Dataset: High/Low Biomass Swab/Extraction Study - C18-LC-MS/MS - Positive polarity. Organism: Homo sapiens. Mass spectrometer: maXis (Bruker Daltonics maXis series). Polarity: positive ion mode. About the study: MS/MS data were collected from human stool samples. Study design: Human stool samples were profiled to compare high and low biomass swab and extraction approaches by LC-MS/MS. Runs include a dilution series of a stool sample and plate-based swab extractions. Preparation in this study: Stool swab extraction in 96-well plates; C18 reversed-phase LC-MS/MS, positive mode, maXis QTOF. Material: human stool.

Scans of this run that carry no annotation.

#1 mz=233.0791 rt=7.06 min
m_z: [87.040,105.036,112.073,149.133,160.988,167.943,172.097,172.973,173.102,177.153,178.997,183.098,190.997,192.139,192.936,201.127,209.066,209.140,211.059,218.042,218.086,233.076]
RelativeIntensity: [21,20,18,16,10,15,16,20,21,12,42,16,21,14,4,15,24,5,5,14,18,100]

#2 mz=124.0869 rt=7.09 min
m_z: [106.026,124.087]
RelativeIntensity: [7,100]

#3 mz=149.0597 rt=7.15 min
m_z: [105.033,106.087,116.971,121.026,149.062]
RelativeIntensity: [52,27,28,29,100]

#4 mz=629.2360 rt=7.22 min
m_z: [163.073,178.089,195.096,203.131,239.166,261.108,262.112,279.124,287.123,410.222,430.450,460.146,489.305,507.202,508.219,528.803,545.380,571.312,592.878,609.427,613.389,629.237]
RelativeIntensity: [29,26,22,22,26,48,24,22,21,24,23,26,23,24,25,22,22,23,25,23,22,100]

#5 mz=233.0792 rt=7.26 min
m_z: [87.046,134.071,147.089,158.948,172.098,172.174,172.832,172.953,175.035,176.971,190.964,197.009,207.172,209.065,215.081,233.080]
RelativeIntensity: [5,16,19,17,53,5,11,4,12,12,35,4,18,14,5,100]

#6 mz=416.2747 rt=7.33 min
m_z: [95.084,131.069,133.089,146.092,159.121,177.116,184.125,196.107,221.135,257.080,267.262,297.223,301.142,307.183,334.179,335.121,341.289,374.250,384.274,413.761,414.339,416.275]
RelativeIntensity: [19,22,39,23,19,24,19,22,20,21,19,23,25,34,31,20,23,20,20,22,24,100]

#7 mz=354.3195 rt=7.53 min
m_z: [89.047,99.066,100.069,113.084,131.085,153.100,207.175,217.206,222.109,266.255,292.273,311.137,313.299,331.303,332.307,335.270,336.318,337.335,338.338,339.301,350.310,354.317]
RelativeIntensity: [39,38,42,33,31,31,30,29,32,36,47,33,70,100,39,33,30,33,52,28,40,87]

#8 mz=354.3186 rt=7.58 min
m_z: [111.061,111.113,113.077,117.078,118.088,137.136,215.049,223.118,245.230,274.332,275.271,295.272,313.288,313.336,331.305,331.350,331.375,332.313,338.350,349.311,352.348,354.321]
RelativeIntensity: [23,19,40,21,34,23,28,27,23,22,21,35,37,21,64,27,20,67,36,55,21,100]

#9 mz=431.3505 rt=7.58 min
m_z: [89.074,90.977,95.085,107.089,135.119,137.143,149.138,163.148,203.148,226.953,233.076,251.172,267.067,289.090,365.140,365.174,367.339,391.290,411.370,413.342,429.364,431.347]
RelativeIntensity: [49,52,83,52,48,47,47,64,52,49,84,48,50,55,48,50,76,48,79,100,67,79]

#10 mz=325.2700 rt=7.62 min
m_z: [81.080,95.088,113.132,114.090,115.074,137.131,152.059,170.163,172.101,177.167,183.106,212.087,249.251,261.045,266.083,267.034,267.168,267.269,285.279,286.282,291.197,325.271]
RelativeIntensity: [23,21,21,26,31,25,27,34,28,23,18,22,27,19,21,24,19,44,100,20,19,57]

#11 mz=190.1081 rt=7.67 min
m_z: [87.046,105.033,130.085,131.097,132.071,145.099,149.100,149.951,150.063,157.052,159.963,173.091,190.105]
RelativeIntensity: [27,32,100,36,10,32,39,13,13,27,28,28,75]

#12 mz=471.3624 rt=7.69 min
m_z: [131.092,133.096,141.092,155.055,155.094,169.102,197.117,203.111,233.080,247.087,259.092,261.111,261.158,309.280,367.317,370.727,392.152,412.363,445.261,453.262,469.376,471.361]
RelativeIntensity: [13,14,11,10,10,9,11,11,10,10,10,10,9,10,11,10,12,10,11,10,10,100]
